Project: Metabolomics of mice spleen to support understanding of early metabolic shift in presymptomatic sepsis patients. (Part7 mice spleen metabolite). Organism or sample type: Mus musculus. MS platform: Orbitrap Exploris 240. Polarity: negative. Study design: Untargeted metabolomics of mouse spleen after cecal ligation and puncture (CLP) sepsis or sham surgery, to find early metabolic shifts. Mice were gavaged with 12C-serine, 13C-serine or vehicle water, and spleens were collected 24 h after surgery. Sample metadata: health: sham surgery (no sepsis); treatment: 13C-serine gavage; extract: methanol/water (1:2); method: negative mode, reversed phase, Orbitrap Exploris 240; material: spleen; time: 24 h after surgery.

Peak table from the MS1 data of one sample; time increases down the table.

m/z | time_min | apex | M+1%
378.015 | 5.47 | 1.0e5 | -
367.987 | 5.47 | 6.6e4 | -
213.088 | 5.47 | 5.1e4 | -
155.897 | 5.47 | 3.7e4 | -
199.887 | 5.47 | 3.6e4 | -
238.858 | 5.48 | 1.2e5 | -
170.833 | 5.48 | 1.2e5 | -
185.845 | 5.48 | 1.1e5 | -
265.851 | 5.48 | 5.9e4 | -
203.906 | 5.48 | 5.5e4 | -
123.878 | 5.48 | 4.5e4 | -
148.879 | 5.50 | 6.8e4 | -
286.177 | 5.51 | 1.6e5 | -
744.390 | 5.51 | 1.6e5 | -
307.016 | 5.51 | 1.5e5 | -
273.055 | 5.51 | 1.3e5 | -
352.100 | 5.51 | 1.1e5 | -
385.031 | 5.51 | 7.6e4 | -
363.050 | 5.51 | 7.3e4 | -
296.987 | 5.51 | 5.3e4 | -
315.049 | 5.51 | 4.0e4 | -
638.915 | 5.51 | 3.8e4 | -
308.024 | 5.52 | 2.7e5 | 14
503.101 | 5.52 | 2.5e5 | 20
463.983 | 5.52 | 1.4e5 | -
297.995 | 5.52 | 1.3e5 | -
217.119 | 5.52 | 1.1e5 | -
475.983 | 5.52 | 1.1e5 | -
299.992 | 5.52 | 8.1e4 | -
129.019 | 5.52 | 6.4e4 | -
199.007 | 5.52 | 6.4e4 | -
171.116 | 5.52 | 5.1e4 | -
307.986 | 5.52 | 4.8e4 | -
305.989 | 5.52 | 4.5e4 | -
326.060 | 5.52 | 4.1e4 | -
609.913 | 5.52 | 4.0e4 | -
348.085 | 5.52 | 3.6e4 | -
329.057 | 5.53 | 2.5e5 | 14
267.079 | 5.53 | 2.3e5 | -
384.010 | 5.53 | 1.7e5 | -
162.982 | 5.53 | 1.5e5 | -
414.212 | 5.53 | 1.4e5 | -
486.938 | 5.53 | 1.4e5 | -
369.941 | 5.53 | 1.3e5 | -
382.011 | 5.53 | 1.2e5 | -
125.036 | 5.53 | 1.2e5 | -
553.137 | 5.53 | 1.1e5 | -
130.944 | 5.53 | 9.7e4 | -
242.080 | 5.53 | 9.5e4 | -
405.073 | 5.53 | 9.3e4 | -
398.086 | 5.53 | 8.2e4 | -
512.123 | 5.53 | 8.1e4 | -
511.134 | 5.53 | 7.7e4 | -
321.067 | 5.53 | 6.7e4 | -
341.008 | 5.53 | 6.6e4 | -
453.993 | 5.53 | 6.2e4 | -
110.976 | 5.53 | 6.0e4 | -
331.115 | 5.53 | 5.9e4 | -
154.089 | 5.53 | 5.8e4 | -
180.034 | 5.53 | 5.7e4 | -
300.066 | 5.53 | 5.3e4 | -
313.085 | 5.53 | 4.7e4 | -
203.087 | 5.53 | 4.2e4 | -
392.967 | 5.53 | 3.7e4 | -
401.925 | 5.54 | 2.7e5 | 12
399.083 | 5.54 | 2.3e5 | 18
373.981 | 5.54 | 1.3e5 | -
435.988 | 5.54 | 1.0e5 | -
388.954 | 5.54 | 1.0e5 | -
398.983 | 5.54 | 1.0e5 | -
363.953 | 5.54 | 8.0e4 | -
405.918 | 5.54 | 7.9e4 | -
425.959 | 5.54 | 7.4e4 | -
443.964 | 5.54 | 5.7e4 | -
402.996 | 5.54 | 5.5e4 | -
386.974 | 5.54 | 4.7e4 | -
266.083 | 5.54 | 4.6e4 | -
390.951 | 5.54 | 4.5e4 | -
430.013 | 5.54 | 4.2e4 | -
320.173 | 5.55 | 1.4e5 | -
482.124 | 5.56 | 2.0e5 | -
495.051 | 5.56 | 2.0e5 | -
371.266 | 5.56 | 1.1e5 | -
550.111 | 5.56 | 6.3e4 | -
274.141 | 5.56 | 6.2e4 | -
406.162 | 5.56 | 4.9e4 | -
426.089 | 5.56 | 4.4e4 | -
465.938 | 5.56 | 3.8e4 | -
467.933 | 5.57 | 2.8e5 | 32
496.055 | 5.57 | 2.6e5 | -
426.073 | 5.57 | 2.1e5 | -
419.046 | 5.57 | 1.9e5 | -
354.999 | 5.57 | 1.7e5 | -
318.010 | 5.57 | 1.5e5 | -
455.932 | 5.57 | 1.4e5 | -
254.976 | 5.57 | 1.4e5 | -
147.045 | 5.57 | 1.2e5 | -
306.999 | 5.57 | 1.1e5 | -
322.980 | 5.57 | 1.1e5 | -
695.312 | 5.57 | 1.1e5 | -
188.942 | 5.57 | 1.1e5 | -
575.006 | 5.57 | 1.0e5 | -
810.339 | 5.57 | 1.0e5 | -
697.347 | 5.57 | 9.3e4 | -
416.252 | 5.57 | 9.1e4 | -
280.041 | 5.57 | 9.1e4 | -
351.005 | 5.57 | 8.8e4 | -
253.968 | 5.57 | 8.1e4 | -
326.992 | 5.57 | 7.4e4 | -
297.939 | 5.57 | 6.4e4 | -
503.080 | 5.57 | 6.1e4 | -
308.007 | 5.57 | 5.9e4 | -
301.933 | 5.57 | 5.4e4 | -
316.963 | 5.57 | 5.4e4 | -
294.030 | 5.57 | 4.9e4 | -
302.172 | 5.57 | 4.7e4 | -
426.929 | 5.57 | 4.7e4 | -
297.978 | 5.57 | 4.6e4 | -
282.007 | 5.57 | 4.4e4 | -
256.972 | 5.57 | 4.1e4 | -
445.903 | 5.57 | 3.8e4 | -
601.863 | 5.57 | 3.8e4 | -
298.965 | 5.58 | 2.4e5 | -
312.951 | 5.58 | 1.3e5 | -
377.989 | 5.58 | 1.2e5 | -
367.960 | 5.58 | 1.1e5 | -
288.937 | 5.58 | 1.0e5 | -
300.963 | 5.58 | 8.7e4 | -
630.866 | 5.58 | 7.7e4 | -
422.987 | 5.58 | 7.0e4 | -
290.934 | 5.58 | 6.8e4 | -
321.972 | 5.58 | 6.5e4 | -
347.037 | 5.58 | 6.3e4 | -
324.913 | 5.58 | 4.8e4 | -
326.911 | 5.58 | 4.8e4 | -
244.130 | 5.58 | 4.4e4 | -
523.920 | 5.58 | 3.7e4 | -
371.977 | 5.59 | 1.6e5 | -
373.973 | 5.59 | 9.6e4 | -
258.146 | 5.59 | 9.3e4 | -
302.136 | 5.59 | 6.2e4 | -
531.315 | 5.61 | 2.2e5 | -
485.310 | 5.61 | 1.9e5 | -
521.287 | 5.61 | 1.5e5 | -
548.305 | 5.61 | 9.3e4 | -
599.302 | 5.61 | 7.0e4 | -
553.293 | 5.61 | 6.2e4 | 71
158.908 | 5.61 | 5.5e4 | -
207.837 | 5.62 | 2.2e5 | -
205.840 | 5.62 | 2.1e5 | -
123.902 | 5.62 | 1.1e5 | -
163.847 | 5.62 | 8.7e4 | -
238.875 | 5.62 | 7.2e4 | -
133.907 | 5.62 | 6.7e4 | -
465.787 | 5.62 | 6.3e4 | -
148.879 | 5.62 | 5.6e4 | -
187.873 | 5.62 | 5.3e4 | -
123.878 | 5.62 | 4.7e4 | -
228.846 | 5.62 | 4.1e4 | -
815.942 | 5.62 | 3.7e4 | -
161.850 | 5.63 | 1.0e5 | -
316.151 | 5.63 | 8.7e4 | -
511.793 | 5.63 | 7.2e4 | -
255.822 | 5.63 | 6.3e4 | -
91.912 | 5.63 | 5.8e4 | -
265.851 | 5.63 | 5.2e4 | -
293.885 | 5.63 | 4.8e4 | -
656.715 | 5.63 | 4.4e4 | -
189.870 | 5.63 | 4.2e4 | -
219.845 | 5.64 | 2.1e5 | -
346.047 | 5.64 | 6.7e4 | -
275.880 | 5.64 | 5.6e4 | -
432.160 | 5.65 | 1.7e5 | -
354.144 | 5.65 | 1.4e5 | -
432.003 | 5.65 | 1.1e5 | -
231.871 | 5.65 | 1.1e5 | -
421.974 | 5.65 | 1.0e5 | -
442.032 | 5.65 | 1.0e5 | -
318.167 | 5.65 | 9.4e4 | -
168.836 | 5.65 | 8.2e4 | -
158.847 | 5.65 | 3.8e4 | -
407.194 | 5.67 | 2.0e5 | 21
317.126 | 5.67 | 1.1e5 | -
306.008 | 5.68 | 2.3e5 | -
316.036 | 5.68 | 2.2e5 | -
341.984 | 5.68 | 1.6e5 | -
187.109 | 5.68 | 1.6e5 | -
343.981 | 5.68 | 9.1e4 | -
308.004 | 5.68 | 7.6e4 | -
331.112 | 5.68 | 4.0e4 | -
170.833 | 5.70 | 1.3e5 | -
317.045 | 5.70 | 8.8e4 | -
307.015 | 5.70 | 4.7e4 | -
221.842 | 5.72 | 1.4e5 | -
257.819 | 5.72 | 6.2e4 | -
252.916 | 5.72 | 4.4e4 | -
239.903 | 5.73 | 2.2e5 | -
231.135 | 5.73 | 1.1e5 | -
219.863 | 5.73 | 8.4e4 | -
430.181 | 5.73 | 8.4e4 | -
